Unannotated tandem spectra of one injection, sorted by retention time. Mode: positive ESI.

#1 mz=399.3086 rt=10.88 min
90.979 -> 56
129.989 -> 257
379.312 -> 37
399.308 -> 1000

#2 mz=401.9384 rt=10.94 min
90.978 -> 126
129.988 -> 417
197.978 -> 48
265.967 -> 52
337.109 -> 63
399.216 -> 57
399.309 -> 1000
400.312 -> 489

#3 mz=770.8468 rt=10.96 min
90.978 -> 35
158.964 -> 138
226.952 -> 1000
227.954 -> 33
265.964 -> 39
294.937 -> 57
362.929 -> 208
363.930 -> 24
430.915 -> 94
767.530 -> 21
767.791 -> 34
768.033 -> 33
768.542 -> 30

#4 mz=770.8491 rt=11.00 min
90.979 -> 46
158.965 -> 179
159.967 -> 16
226.952 -> 1000
227.955 -> 46
265.962 -> 21
294.937 -> 68
362.926 -> 219
430.915 -> 115
767.779 -> 58
768.037 -> 17
768.273 -> 43
768.553 -> 16

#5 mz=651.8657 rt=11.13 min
90.976 -> 28
158.963 -> 139
216.924 -> 36
226.953 -> 308
242.927 -> 42
243.942 -> 80
337.105 -> 1000
338.111 -> 226
339.112 -> 45
649.445 -> 25
649.640 -> 32

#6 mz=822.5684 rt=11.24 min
90.977 -> 25
158.964 -> 43
226.952 -> 170
243.939 -> 21
265.963 -> 83
281.946 -> 16
362.925 -> 17
420.885 -> 19
430.917 -> 25
583.402 -> 17
764.182 -> 17
811.549 -> 18
820.154 -> 20
820.764 -> 15
822.570 -> 1000

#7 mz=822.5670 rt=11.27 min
158.965 -> 53
226.952 -> 176
243.941 -> 21
265.962 -> 67
352.898 -> 18
362.923 -> 28
409.263 -> 16
496.327 -> 19
764.531 -> 22
809.728 -> 20
811.160 -> 17
820.359 -> 26
822.570 -> 1000

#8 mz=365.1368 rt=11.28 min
90.978 -> 1000
158.965 -> 586
226.951 -> 248
243.100 -> 64
365.137 -> 498

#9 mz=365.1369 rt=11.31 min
90.978 -> 1000
158.965 -> 863
159.968 -> 37
226.954 -> 335
365.137 -> 756

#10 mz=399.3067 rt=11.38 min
85.996 -> 53
90.979 -> 87
129.986 -> 190
158.964 -> 47
197.972 -> 41
399.308 -> 1000

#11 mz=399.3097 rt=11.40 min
90.978 -> 66
129.988 -> 261
158.966 -> 44
197.974 -> 53
265.963 -> 42
397.290 -> 43
399.307 -> 1000

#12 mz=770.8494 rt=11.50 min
90.977 -> 35
129.991 -> 20
158.965 -> 143
226.952 -> 1000
227.956 -> 38
228.956 -> 19
265.964 -> 51
294.940 -> 99
362.927 -> 165
430.914 -> 76
431.916 -> 23
498.906 -> 20
566.882 -> 12
767.531 -> 42
767.789 -> 45
768.036 -> 49
768.280 -> 23
768.529 -> 19

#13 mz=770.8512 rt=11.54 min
90.979 -> 51
129.987 -> 18
158.966 -> 162
226.952 -> 1000
227.957 -> 37
228.954 -> 19
265.962 -> 49
294.941 -> 60
362.927 -> 305
363.929 -> 14
401.935 -> 12
430.916 -> 117
498.903 -> 26
566.884 -> 20
767.525 -> 27
767.779 -> 49
768.031 -> 22
768.288 -> 30
768.533 -> 24
768.670 -> 13

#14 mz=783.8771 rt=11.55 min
90.978 -> 75
129.988 -> 42
158.965 -> 122
226.953 -> 420
243.942 -> 63
265.961 -> 49
294.942 -> 32
304.974 -> 37
362.925 -> 62
379.909 -> 26
430.916 -> 29
447.907 -> 34
773.025 -> 30
780.188 -> 30
780.683 -> 26
781.539 -> 32
782.137 -> 30
782.311 -> 42
783.876 -> 1000

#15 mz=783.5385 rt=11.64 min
90.977 -> 60
129.988 -> 75
158.966 -> 76
197.975 -> 25
226.953 -> 389
242.924 -> 28
243.942 -> 49
265.963 -> 140
294.938 -> 50
304.974 -> 58
362.925 -> 36
379.913 -> 29
420.874 -> 25
430.918 -> 38
447.895 -> 30
768.033 -> 35
768.275 -> 31
780.190 -> 41
780.364 -> 39
780.532 -> 33
781.917 -> 27
783.541 -> 1000

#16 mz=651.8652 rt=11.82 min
90.977 -> 47
107.966 -> 31
129.987 -> 30
158.966 -> 105
174.936 -> 32
175.034 -> 20
175.955 -> 43
226.951 -> 254
243.941 -> 90
265.962 -> 30
294.938 -> 20
337.020 -> 30
337.105 -> 1000
338.109 -> 206
339.110 -> 24
362.925 -> 20
379.917 -> 31
637.174 -> 30
649.448 -> 25

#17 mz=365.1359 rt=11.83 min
90.978 -> 1000
91.982 -> 25
158.964 -> 658
226.952 -> 291
243.101 -> 37
365.136 -> 547

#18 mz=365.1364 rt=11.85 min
90.978 -> 1000
158.965 -> 690
163.001 -> 34
226.950 -> 316
243.097 -> 64
365.135 -> 629

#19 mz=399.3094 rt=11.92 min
85.996 -> 39
90.978 -> 115
129.987 -> 287
197.975 -> 57
379.313 -> 50
397.333 -> 37
399.309 -> 1000

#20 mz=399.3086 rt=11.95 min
90.978 -> 48
129.989 -> 415
379.312 -> 36
399.309 -> 1000

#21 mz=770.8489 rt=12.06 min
90.978 -> 47
129.990 -> 14
158.965 -> 152
226.952 -> 1000
227.954 -> 43
228.958 -> 15
265.964 -> 28
294.938 -> 82
362.927 -> 180
363.930 -> 20
401.932 -> 15
430.915 -> 102
498.903 -> 18
767.772 -> 18
768.033 -> 36
768.279 -> 23
768.545 -> 24

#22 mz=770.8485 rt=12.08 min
90.978 -> 44
158.964 -> 229
216.921 -> 16
226.952 -> 1000
227.956 -> 36
228.955 -> 23
243.942 -> 16
265.965 -> 23
294.938 -> 68
362.927 -> 229
430.915 -> 144
431.907 -> 15
498.892 -> 35
767.526 -> 25
767.783 -> 35
768.031 -> 26
768.526 -> 16

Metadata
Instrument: impact
Run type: blank
Method: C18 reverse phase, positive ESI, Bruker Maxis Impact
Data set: SEED Grants - - Fecal
Tags: GNPS, SEED Grants, Metabolomics, Fecal
